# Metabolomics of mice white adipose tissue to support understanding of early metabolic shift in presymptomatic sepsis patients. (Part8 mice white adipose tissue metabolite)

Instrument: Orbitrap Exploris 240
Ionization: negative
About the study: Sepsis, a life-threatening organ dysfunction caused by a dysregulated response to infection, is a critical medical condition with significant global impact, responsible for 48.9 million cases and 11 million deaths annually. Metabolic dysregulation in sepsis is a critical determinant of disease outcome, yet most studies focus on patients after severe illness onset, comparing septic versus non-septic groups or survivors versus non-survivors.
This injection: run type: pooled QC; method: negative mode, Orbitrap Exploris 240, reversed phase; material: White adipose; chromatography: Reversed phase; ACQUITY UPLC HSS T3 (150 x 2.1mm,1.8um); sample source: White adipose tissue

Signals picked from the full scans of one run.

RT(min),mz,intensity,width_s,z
0.96,187.861,7.8e4,6,-
0.96,159.894,7.7e4,35,-
0.96,215.926,5.1e4,7,-
0.96,145.941,4.8e4,10,-
0.96,248.887,4.4e4,7,-
0.98,246.965,6.3e4,10,-
0.99,437.814,4.5e4,5,-
0.99,157.863,4.5e4,8,-
1.00,223.902,1.4e5,53,-
1.00,248.904,9.1e4,46,-
1.00,226.901,7.2e4,48,-
1.00,289.949,4.8e4,4,-
1.00,342.825,3.7e4,11,-
1.02,179.936,2.0e5,49,-
1.02,178.949,2.0e5,3,-
1.02,402.917,1.6e5,3,1
1.02,302.874,1.4e5,4,1
1.02,294.880,1.4e5,4,-
1.02,548.852,1.2e5,3,-
1.02,450.844,1.1e5,4,-
1.02,306.869,1.1e5,4,-
1.02,564.828,1.1e5,3,-
1.02,144.904,9.2e4,3,-
1.02,365.884,7.2e4,4,-
1.02,220.909,7.1e4,37,-
1.02,306.908,7.0e4,4,-
1.02,205.936,6.7e4,6,-
1.02,275.906,6.5e4,4,-
1.02,328.894,5.9e4,3,-
1.02,580.801,5.7e4,3,-
1.02,305.909,5.5e4,4,-
1.02,161.926,5.0e4,47,-
1.02,188.894,4.9e4,3,-
1.02,182.860,4.5e4,4,-
1.02,308.906,4.5e4,4,-
1.02,305.872,4.5e4,4,-
1.02,100.914,4.2e4,3,-
1.02,317.886,4.1e4,4,-
1.02,405.864,4.0e4,4,-
1.02,102.911,3.9e4,3,-
1.02,140.868,3.9e4,3,-
1.02,118.966,3.7e4,4,-
1.02,154.933,3.7e4,3,-
1.02,150.954,3.5e4,4,-
1.02,274.879,3.3e4,3,-
1.02,297.878,3.2e4,3,-
1.02,276.897,3.2e4,4,-
1.03,134.875,1.9e5,4,-
1.03,180.862,1.1e5,4,-
1.03,178.865,9.3e4,4,-
1.03,138.869,5.6e4,4,-
1.03,296.877,5.4e4,4,-
1.03,110.943,4.0e4,3,-
1.03,306.830,3.8e4,3,-
1.03,326.792,3.7e4,3,-
1.03,260.919,3.5e4,4,-
1.03,184.857,3.3e4,4,-
1.03,157.881,3.2e4,3,-
1.03,421.841,3.2e4,4,-
1.04,172.830,1.9e5,3,-
1.04,193.839,3.3e4,3,-
1.06,226.966,8.0e4,3,-
1.07,258.916,1.6e5,3,-
1.07,242.944,1.1e5,3,-
1.07,192.929,5.6e4,4,-
1.07,100.905,3.6e4,6,-
1.08,327.010,1.7e5,3,-
1.12,191.020,2.0e5,3,-
1.13,193.035,1.6e5,2,-
1.13,203.087,1.5e5,3,-
1.13,157.863,1.2e5,3,-
1.13,203.074,9.2e4,5,-
1.14,211.831,1.6e5,5,-
1.14,222.811,1.2e5,3,-
1.14,159.860,1.1e5,3,-
1.15,96.960,2.1e5,7,-
1.15,203.844,2.0e5,5,-
1.15,241.758,1.6e5,3,-
1.15,300.049,1.3e5,3,-
1.15,180.813,1.1e5,2,-
1.15,176.817,1.1e5,2,-
1.15,178.815,1.0e5,3,-
1.16,181.838,1.4e5,3,-
1.16,273.824,1.1e5,3,-
1.16,239.760,8.4e4,3,-
1.17,129.867,1.4e5,5,-
1.17,235.850,1.2e5,3,-
1.17,159.855,1.0e5,5,-
1.18,219.863,1.5e5,2,-
1.18,222.830,1.2e5,3,-
1.18,271.827,1.2e5,3,-
1.18,102.934,8.9e4,32,-
1.18,253.827,7.9e4,2,-
1.18,143.884,7.3e4,3,-
1.18,256.822,6.8e4,3,-
1.18,258.819,5.3e4,3,-
1.18,261.813,3.7e4,3,-
1.19,244.913,2.1e5,2,-
1.19,143.865,2.1e5,3,-
1.19,127.051,1.7e5,3,-
1.19,191.855,1.4e5,3,-
1.19,74.025,1.2e5,6,-
1.19,270.935,1.2e5,3,-
1.19,224.827,1.2e5,3,-
1.19,244.987,8.0e4,3,-
1.19,185.866,7.2e4,3,-
1.19,207.947,5.1e4,3,-
1.19,162.848,4.1e4,7,-
1.21,157.872,1.6e5,4,-
1.21,185.845,1.2e5,15,-
1.21,275.054,1.2e5,3,-
1.21,131.083,1.1e5,3,-
1.21,243.924,6.4e4,3,-
1.21,381.110,5.7e4,2,-
1.21,159.879,5.3e4,3,-
1.21,277.051,3.5e4,3,-
1.22,185.947,2.0e5,3,-
1.22,165.040,2.0e5,3,-
1.22,143.952,1.5e5,3,-
1.22,175.942,1.2e5,3,-
1.22,186.934,1.2e5,3,-
1.22,124.991,1.1e5,3,-
1.22,189.940,1.1e5,3,-
1.22,102.056,1.1e5,3,-
1.22,219.062,1.0e5,3,-
1.22,141.936,9.6e4,3,-
1.22,292.072,8.1e4,3,-
1.22,299.919,6.5e4,3,-
1.22,142.944,5.9e4,4,-
1.22,177.913,5.0e4,5,-
1.22,221.903,4.5e4,3,-
1.22,217.931,3.8e4,3,-
1.22,152.081,3.7e4,3,-
1.22,401.018,3.2e4,3,-
1.22,310.882,3.2e4,3,-
1.23,403.149,1.8e5,3,-
1.23,367.105,1.6e5,2,-
1.23,270.911,1.3e5,4,-
1.23,300.040,1.2e5,3,-
1.23,245.971,1.2e5,4,-
1.23,293.049,1.2e5,3,-
1.23,237.939,1.1e5,3,-
1.23,272.908,8.2e4,3,-
1.23,240.974,7.7e4,3,-
1.23,286.974,7.3e4,3,-
1.23,306.888,7.2e4,3,-
1.23,308.885,6.8e4,3,-
1.23,152.996,6.8e4,3,-
1.23,119.035,6.6e4,5,-
1.23,71.014,5.2e4,5,-
1.23,253.050,5.2e4,3,-
1.23,150.071,5.1e4,3,-
1.23,113.024,4.8e4,4,-
1.23,135.030,4.8e4,5,-
1.23,101.024,4.8e4,6,-
1.23,347.018,4.7e4,2,-
1.23,205.052,4.6e4,2,-
1.23,402.026,3.9e4,4,-
1.23,311.843,3.6e4,6,-
1.23,234.934,3.5e4,3,-
1.23,176.979,3.2e4,5,-
1.24,306.969,2.0e5,3,-
1.24,347.928,5.8e4,3,-
1.24,263.853,5.2e4,3,-
1.25,343.891,1.9e5,3,-
1.25,307.915,1.6e5,4,-
1.25,249.808,1.1e5,5,-
1.25,256.772,1.0e5,3,-
1.25,260.772,7.8e4,3,-
1.25,301.926,6.9e4,4,-
1.25,161.046,6.0e4,14,-
1.25,232.094,5.7e4,4,-
1.25,299.773,4.1e4,3,-
1.26,247.810,1.7e5,6,-
1.26,185.875,1.6e5,5,1
1.26,157.845,1.2e5,3,-
1.26,218.817,1.1e5,3,-
1.26,159.842,9.3e4,3,-
1.26,221.852,8.3e4,3,-
1.26,139.984,8.2e4,3,-
1.26,223.849,7.7e4,3,-
1.26,297.775,7.2e4,2,-
1.26,275.926,6.9e4,3,-
1.26,120.012,5.1e4,3,-
1.26,277.923,4.1e4,3,-
1.26,239.949,3.3e4,2,-
1.26,363.942,3.2e4,5,-
1.26,184.879,3.1e4,5,-
1.27,267.944,2.0e5,5,1
1.27,194.103,1.6e5,3,-
1.27,225.099,8.3e4,3,-
1.27,313.950,6.9e4,4,-
1.27,208.901,3.7e4,2,-
1.27,277.973,3.6e4,5,-
1.28,172.868,2.0e5,6,-
1.28,180.973,1.5e5,5,-
1.28,134.988,1.0e5,50,-
1.28,308.099,8.3e4,3,-
1.28,203.067,5.8e4,3,-
1.28,130.875,5.0e4,4,-
